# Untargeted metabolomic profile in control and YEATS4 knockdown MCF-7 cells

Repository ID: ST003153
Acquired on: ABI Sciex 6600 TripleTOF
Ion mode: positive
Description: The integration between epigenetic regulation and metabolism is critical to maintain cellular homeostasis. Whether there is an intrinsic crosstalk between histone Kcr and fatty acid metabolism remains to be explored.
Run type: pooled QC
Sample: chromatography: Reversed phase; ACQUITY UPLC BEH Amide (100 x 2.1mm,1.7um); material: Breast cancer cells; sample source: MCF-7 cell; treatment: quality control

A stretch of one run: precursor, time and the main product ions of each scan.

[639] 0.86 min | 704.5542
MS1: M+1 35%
M/Z  height
704.5528  549
184.0795  999

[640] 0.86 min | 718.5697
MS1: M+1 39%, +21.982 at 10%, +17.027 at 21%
M/Z  height
718.5658  533
704.5491  185
184.0795  999

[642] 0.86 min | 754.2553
M/Z  height
746.6025  790
695.4875  69
613.5341  29
184.0795  999
86.0989  31

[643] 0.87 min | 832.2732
M/Z  height
832.2770  30
754.5726  660
695.4838  79
613.5515  30
184.0795  999

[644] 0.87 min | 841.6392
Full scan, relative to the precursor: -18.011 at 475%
M/Z  height
841.6282  156
832.6135  999
784.6265  36
700.5707  36
185.0800  36
184.0795  376
142.9521  36

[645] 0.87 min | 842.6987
M/Z  height
701.5679  535
700.5558  214
679.0412  107
656.4462  107
639.0739  107
622.0748  107
617.4041  214
572.4320  107
528.3428  107
525.3396  107
523.0068  107
520.7626  107
515.4908  107
502.1607  107
435.7235  107
415.3474  107
400.8067  107
386.4366  107
378.1466  107
322.7491  107
316.3755  107
266.8271  107
194.8475  107
185.0781  107
184.0795  999
92.9186  107
75.9275  107
67.0772  107

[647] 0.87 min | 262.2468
M/Z  height
262.2463  301
244.2345  68
241.7525  34
214.2255  34
200.2098  999
156.8389  34
122.0854  34
102.0945  176
88.0779  387
72.0856  52
71.0867  52
70.0667  230
57.0702  52
45.0353  34
44.0505  34
43.0544  34

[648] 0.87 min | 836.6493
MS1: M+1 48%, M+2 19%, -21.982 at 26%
M/Z  height
836.6528  999
185.0818  22
184.0794  374

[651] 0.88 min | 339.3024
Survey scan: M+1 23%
M/Z  height
236.2362  428
234.1736  428
232.8636  428
232.1028  428
229.2405  428
227.8023  428
225.8339  428
224.2295  428
222.0777  428
216.0869  428
213.1244  428
210.1048  428
208.8742  428
207.9409  428
205.1235  500
204.8478  428
203.7871  428
163.9058  500
135.1245  500
121.1029  500
107.0916  500
101.0379  500
97.1032  999
93.9836  500
93.0703  500
79.0560  500
69.0703  999
67.0530  999

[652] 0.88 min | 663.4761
M/Z  height
663.4788  626
631.4225  157
607.4084  999
598.6530  157
589.9167  157
583.0452  157
558.3168  157
551.3354  626
544.8111  157
538.7692  157
522.4860  783
495.3090  313
480.8224  134
480.3603  134
475.6868  134
473.8831  134
472.8802  134
471.9516  134
469.3418  134
467.1157  134
462.5224  134
377.7201  157
345.3232  157
298.8591  157
230.7538  157
184.0794  626
73.0253  157
54.9676  157

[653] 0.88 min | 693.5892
M/Z  height
691.4014  24
663.5041  24
607.4292  36
552.5141  24
551.3585  24
468.3284  24
185.0799  213
184.0775  999
125.0017  24
104.1123  24
86.0989  24

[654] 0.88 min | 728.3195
M/Z  height
693.5463  117
669.4869  55
587.5297  55
545.4706  44
185.0799  22
184.0794  999
125.0033  33
86.0963  22

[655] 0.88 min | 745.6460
M/Z  height
728.5491  52
604.5646  106
185.0799  161
184.0794  999

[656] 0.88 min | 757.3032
M/Z  height
745.5963  144
604.5646  24
185.0837  150
184.0794  999

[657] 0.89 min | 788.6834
M/Z  height
757.5978  264
647.5427  29
186.0793  72
185.0837  190
184.0794  999

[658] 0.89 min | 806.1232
M/Z  height
788.6426  212
185.0856  20
184.0794  999
86.0989  45

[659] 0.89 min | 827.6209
M/Z  height
806.6024  999
805.5929  33
184.0794  371

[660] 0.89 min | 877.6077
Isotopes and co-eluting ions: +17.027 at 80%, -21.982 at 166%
M/Z  height
877.6012  999
859.6130  202
847.5743  202
827.6406  202
565.7967  101
560.1680  101
550.7185  101
471.4388  101
471.1612  101
450.5504  101
443.1324  101
441.2765  101
435.7790  101
427.7339  101
408.2431  101
404.8427  101
398.6962  101
392.0622  101
375.7888  101
257.2903  101
238.7551  101
227.9486  101
222.0944  101
191.2156  101
185.0742  101
184.0775  504
177.0733  101
58.0458  202

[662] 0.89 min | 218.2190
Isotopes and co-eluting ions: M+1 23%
M/Z  height
218.2180  953
200.2038  194
174.1939  71
156.1848  36
145.0821  71
144.0885  54
118.0661  36
112.0473  36
107.8463  36
106.0875  483
102.0931  376
91.0558  36
88.0805  999
85.0303  36
71.0867  318
70.0667  838
68.0475  36
62.0618  54
58.0672  54
57.0713  260
55.0531  36
45.0353  54
44.0514  172
43.0553  335
42.0342  54
41.0388  94

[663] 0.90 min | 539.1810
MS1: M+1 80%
M/Z  height
506.1426  233
418.0466  233
417.0501  387
416.0491  153
398.6653  153
357.3373  153
344.0343  306
343.0288  153
342.0274  153
284.0567  999
283.0580  890
282.1909  80
282.0611  882
281.0636  387
276.8176  80
275.8224  80
274.9129  80
271.6974  80
268.0841  80
245.9991  153
225.0742  80
224.0759  153
221.0986  153
218.2159  233
148.0767  153
147.0694  306
87.1033  153
70.0667  153

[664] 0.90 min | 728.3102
M/Z  height
669.4651  34
587.5195  46
184.0794  999

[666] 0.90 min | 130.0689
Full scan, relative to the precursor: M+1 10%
M/Z  height
130.0691  999
128.0527  87
103.0581  479
94.8590  37
91.0853  37
87.9078  37
84.0469  43
82.8722  43
82.0401  37
81.0629  37
79.0173  37
77.0397  437
75.0361  37
73.0517  37
72.0331  43
71.0133  87
69.9032  37
61.9854  37
60.8937  37
60.0446  37
57.0691  43
56.9142  37
56.0524  37
53.9079  37
53.0405  87
49.9290  37
42.0369  43
41.0415  43

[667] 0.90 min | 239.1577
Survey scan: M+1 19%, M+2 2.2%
M/Z  height
205.1154  39
194.0654  39
183.9764  33
183.0759  33
182.9390  33
181.9405  33
179.1138  33
175.9511  33
173.2233  33
172.1134  33
171.1799  33
164.8283  39
157.9709  33
157.0960  33
156.9762  33
155.0891  33
153.1785  33
152.0639  39
134.0630  39
130.0643  117
123.0890  39
120.9220  39
113.0881  39
103.0581  39
93.0256  39
89.0632  565
87.0469  39
45.0344  999

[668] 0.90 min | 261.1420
M/Z  height
252.9580  999
207.8355  856
206.8803  856
202.7632  856
202.1753  856
198.2242  856
197.0723  856
191.2059  856
187.1102  856
183.7782  856
183.2338  999
181.1131  856
180.8748  856
176.1190  856
175.0612  856
170.8363  856
169.1121  856
166.1988  856
165.8728  856
164.1704  856
146.0588  999
136.0589  999
132.0271  999
130.0659  999
114.1187  999
97.9846  999
81.0705  999
45.0334  999

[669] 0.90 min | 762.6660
M/Z  height
621.5066  462
385.2907  22
186.0831  154
185.0818  257
184.0794  999

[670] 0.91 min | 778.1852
M/Z  height
762.6309  370
719.4960  28
637.5431  77
621.5031  171
186.0812  28
185.0818  28
184.0794  999
125.0033  28

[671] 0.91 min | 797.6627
M/Z  height
781.4680  24
780.5686  24
779.5834  24
778.5635  806
777.5521  24
776.7020  24
738.4871  49
674.7261  24
656.5357  24
638.4731  24
637.5396  73
595.4764  24
591.9083  24
589.9235  24
574.6630  24
486.1127  24
475.7450  24
425.0177  24
393.3042  24
389.3204  24
362.2958  24
278.9354  24
262.0619  49
243.9337  24
186.1003  24
185.0875  98
184.0794  999
121.0580  24

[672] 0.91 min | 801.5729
M/Z  height
799.1120  53
797.6190  970
784.9212  53
783.6303  53
780.5490  53
771.5640  105
769.3287  53
738.4794  53
728.5376  53
691.3718  53
668.3783  53
660.4992  53
656.6221  53
650.9733  53
604.3884  53
575.5326  45
572.8553  53
570.1709  45
544.5880  53
511.0329  53
495.3402  53
411.2529  53
254.9332  53
253.2285  53
185.0856  210
184.0794  999
125.0017  53
83.0437  53

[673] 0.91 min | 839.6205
M/Z  height
821.5790  80
807.4487  80
805.6008  80
801.6725  490
783.5870  80
782.5881  80
780.5686  80
759.6106  240
754.5604  160
727.4531  80
679.9052  80
535.6844  80
491.5815  69
488.7780  69
488.5605  69
478.9814  69
424.3342  80
386.2955  160
365.6983  80
339.2935  80
322.9736  80
313.8531  80
281.7591  80
262.0642  80
186.0850  80
185.0875  320
184.0794  999
86.0832  80

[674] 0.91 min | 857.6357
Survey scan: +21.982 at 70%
M/Z  height
857.6445  999
840.6331  80
839.6757  558
838.5969  80
827.6486  80
821.5911  80
817.0896  80
798.5123  80
759.5951  80
748.0119  80
732.3967  80
704.2464  80
655.2724  80
624.5128  68
620.5505  68
619.0145  68
615.0174  68
612.9489  68
609.3322  68
606.7539  68
605.2663  68
602.2930  68
600.9590  68
600.2426  68
596.1625  80
354.3178  80
262.0528  80
184.0813  240

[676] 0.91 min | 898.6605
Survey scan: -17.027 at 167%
M/Z  height
898.6508  999
865.6807  507
843.5857  203
726.5020  203
533.6956  101
520.2653  101
455.8248  101
448.6908  203
425.7423  101
387.4066  101
385.2410  101
373.2947  101
367.2749  101
319.2991  101
304.2426  101
302.1259  101
276.3315  101
239.2787  101
226.8445  101
220.8186  101
192.1378  101
185.0703  101
184.0775  304
121.1044  101
102.9511  101
92.0198  101
75.0994  101
65.9779  101

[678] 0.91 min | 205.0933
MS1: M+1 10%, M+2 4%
M/Z  height
190.0843  666
173.8250  333
163.0649  333
162.1277  333
146.0690  333
144.0902  333
142.1500  333
142.0177  285
139.1085  285
137.1348  333
134.0468  333
132.0868  333
131.0728  333
123.0563  333
118.0662  333
110.8723  333
109.9022  333
97.0008  333
93.1286  333
92.0616  333
91.1202  333
87.0482  999
81.9396  333
66.0772  333
65.0247  333
63.0711  333
62.9518  333
43.0175  333

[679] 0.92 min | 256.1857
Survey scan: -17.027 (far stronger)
M/Z  height
133.0901  208
89.0619  944
45.0344  999

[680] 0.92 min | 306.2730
M/Z  height
306.2758  467
260.2292  102
244.2346  999
200.2138  293
185.0474  51
182.1966  51
156.1656  51
154.9194  51
147.9690  51
146.1268  102
133.0869  51
132.1095  152
130.1012  51
123.0610  51
122.0295  51
102.0874  51
98.8588  51
92.0077  51
89.0606  498
88.0806  51
87.0521  51
84.0805  51
73.0661  152
71.0891  51
70.0667  102
58.0694  51
57.0702  51
45.0353  102

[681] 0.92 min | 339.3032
M/Z  height
339.3013  304
226.8403  152
200.0786  152
199.8799  152
181.1018  152
173.9566  152
158.1600  152
149.1372  304
135.1229  456
127.1225  152
125.0929  152
121.1076  152
111.1166  304
109.1051  304
107.0887  152
97.1060  456
95.0918  456
93.0730  304
85.0666  304
83.0898  456
81.0730  304
79.0598  152
71.0856  152
69.0715  999
67.0541  304
62.0341  152
57.0723  304
55.0562  304

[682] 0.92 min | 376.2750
M/Z  height
376.2739  999
343.7086  97
315.8606  49
302.2018  195
300.3722  49
293.1986  97
292.2104  97
275.1856  97
247.7989  49
244.1160  49
220.0988  49
215.0058  49
209.1363  49
191.1223  97
179.2324  49
174.8605  49
148.0836  49
140.1115  49
136.0638  49
121.0488  49
112.0548  49
111.9165  49
97.1046  49
94.0654  49
93.1205  49
71.0536  49
58.0608  49
57.0766  49

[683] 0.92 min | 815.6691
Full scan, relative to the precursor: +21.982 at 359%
M/Z  height
815.6602  999
797.5755  26
756.5500  26
651.3571  26
459.9871  13
456.6895  13
455.7769  13
444.6870  13
441.1821  13
440.2527  13
434.4950  13
415.0608  13
376.2821  26
356.2941  13
334.9739  13
319.7816  13
304.0515  13
302.1993  13
293.1866  13
272.8290  13
242.0891  13
235.1058  13
218.0187  13
212.1346  13
191.8983  13
186.0870  13
185.0837  53
184.0794  521

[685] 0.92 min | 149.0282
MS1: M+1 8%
M/Z  height
149.0291  96
134.9775  48
121.0472  144
109.9375  41
106.0557  48
105.0335  48
104.0449  48
100.0079  41
99.0056  41
93.9660  41
93.0378  192
84.0057  41
83.0821  41
81.0503  41
80.0299  41
77.0385  41
75.8797  41
71.9818  41
68.9979  41
67.0323  41
65.0406  999
61.9865  41
61.0188  48
59.0512  41
55.0156  41
52.9444  41
49.9230  41
45.9777  41

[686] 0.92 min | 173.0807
M/Z  height
173.0847  500
171.0678  250
156.0690  500
155.0576  250
146.0469  500
145.0788  250
132.0448  250
130.0387  250
128.0511  999
121.0302  250
118.0723  999
107.1076  250
96.0481  500
91.0571  250
83.0476  250
76.0255  250
71.0607  250
65.0451  250
64.9262  250
57.0097  214
55.9998  214
55.0542  214
53.0467  214
51.9348  214
48.9556  214
47.0386  214
45.9653  214
42.0515  214

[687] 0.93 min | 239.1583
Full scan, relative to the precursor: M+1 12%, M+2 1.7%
M/Z  height
218.7789  24
198.0660  24
196.8870  24
168.9952  21
166.0739  21
165.9326  21
163.0972  24
158.1228  21
157.8702  21
155.9057  21
153.0586  21
141.0579  21
140.0167  21
139.0058  21
137.0936  21
136.8584  21
133.0869  48
129.0422  21
118.0662  24
99.9658  24
99.0475  24
93.0635  24
89.0606  536
88.0806  24
81.9002  21
73.0673  48
59.0512  24
45.0344  999

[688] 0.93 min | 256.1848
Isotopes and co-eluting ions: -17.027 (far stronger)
M/Z  height
133.0934  92
89.0619  892
45.0344  999

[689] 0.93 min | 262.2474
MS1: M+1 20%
M/Z  height
244.2346  113
219.2760  56
215.9383  56
200.2039  999
184.1824  56
183.9974  48
182.8250  48
182.1947  48
182.0904  56
181.1264  48
144.0750  56
133.0918  56
115.8578  56
102.0931  726
89.0619  420
88.0766  282
71.0927  56
70.0690  226
68.9501  56
63.0466  48
62.9027  48
60.0120  48
57.9859  48
57.0734  113
45.0391  56
44.0514  113
43.0544  113
41.0388  56

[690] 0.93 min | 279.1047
M/Z  height
279.1045  132
201.0539  131
149.0274  999
57.0723  77

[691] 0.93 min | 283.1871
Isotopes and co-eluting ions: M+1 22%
M/Z  height
279.0998  536
253.2867  134
215.8908  115
211.0858  115
210.2250  115
206.8096  115
205.2121  115
205.1054  115
204.2448  115
201.2153  115
201.0579  402
200.0408  115
198.0680  115
197.8663  115
193.0057  115
192.8925  115
171.0329  268
149.0291  999
135.0918  134
121.0318  134
114.9595  134
111.0455  268
102.0434  134
93.0351  134
89.0606  402
65.0281  134
57.0713  134
45.0335  536

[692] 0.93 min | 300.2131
M/Z  height
282.2949  499
264.2803  277
252.2745  269
133.0885  156
109.1066  140
107.0872  84
97.1046  112
95.0891  112
93.0744  140
89.0619  999
86.0611  56
85.1055  56
83.0924  112
82.0694  84
81.0718  140
79.0610  56
77.0385  56
74.0642  56
71.0903  56
69.0703  174
67.0576  140
60.0479  56
58.0308  56
57.0734  56
56.0513  197
55.0552  84
45.0344  379
43.0563  56

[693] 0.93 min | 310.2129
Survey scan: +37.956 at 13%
M/Z  height
282.2925  666
277.0726  333
268.2015  333
264.2757  666
262.2531  333
254.1418  333
252.2745  666
239.1418  333
236.1283  333
208.1376  666
207.8801  333
194.1124  333
187.1102  333
186.1119  333
180.0706  333
131.0728  333
128.9927  333
127.0829  333
121.1045  666
111.0825  333
108.9921  333
101.0648  999
93.0730  333
89.0619  333
87.0443  333
85.0692  333
59.0469  333
57.0702  333

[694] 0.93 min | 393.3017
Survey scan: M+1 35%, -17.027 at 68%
M/Z  height
391.3697  34
382.7076  34
376.2712  999
325.1823  34
302.1969  34
299.7611  34
299.1872  29
294.8469  29
293.1866  34
292.2176  29
291.7565  29
289.2845  29
287.7710  29
285.9049  29
284.2321  29
283.6874  29
282.3185  29
280.8799  29
275.8318  29
275.0481  29
273.2238  29
272.8314  29
265.8935  29
262.9591  29
191.1495  67
151.0363  34
126.0615  34
70.0408  34

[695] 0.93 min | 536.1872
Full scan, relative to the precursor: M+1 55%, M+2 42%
M/Z  height
519.1600  56
515.1013  28
503.1340  162
429.1099  28
415.0551  349
396.0013  28
380.3879  28
376.2794  140
341.0328  189
332.0096  28
331.8842  24
326.9791  154
302.1944  28
299.0827  84
297.0833  28
284.9860  28
282.0376  28
281.3182  28
281.0660  999
225.8360  28
223.0736  84
221.0903  140
173.0717  28
149.0394  28
147.0694  379
133.0853  28
113.9506  28
73.0493  84

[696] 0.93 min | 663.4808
M/Z  height
646.1202  133
627.4172  133
607.4050  999
569.5974  133
551.3453  666
536.6315  133
522.4924  533
519.5732  133
503.1687  133
495.2965  266
439.2006  133
415.0551  266
411.7918  133
402.9617  133
395.2913  133
362.8926  114
355.3769  114
355.0087  114
347.6960  133
342.0405  133
341.0432  266
299.0729  133
281.0543  400
223.0673  133
221.0965  133
185.0876  133
184.0699  266
147.0746  400

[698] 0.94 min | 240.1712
M/Z  height
205.0709  113
180.9408  59
172.1833  59
165.9867  59
163.0485  59
161.7948  59
150.9670  59
134.0629  59
122.8302  59
117.0618  59
113.0417  59
103.0751  59
101.8687  59
90.0620  172
89.0605  419
85.0470  59
82.9821  59
81.0438  59
76.0548  59
73.0288  494
69.9032  59
69.0714  59
67.0552  59
64.0053  59
59.0501  113
55.0530  59
46.0386  172
45.0334  999

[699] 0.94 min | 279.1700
M/Z  height
201.0516  95
149.0289  999
121.0316  22
57.0712  140
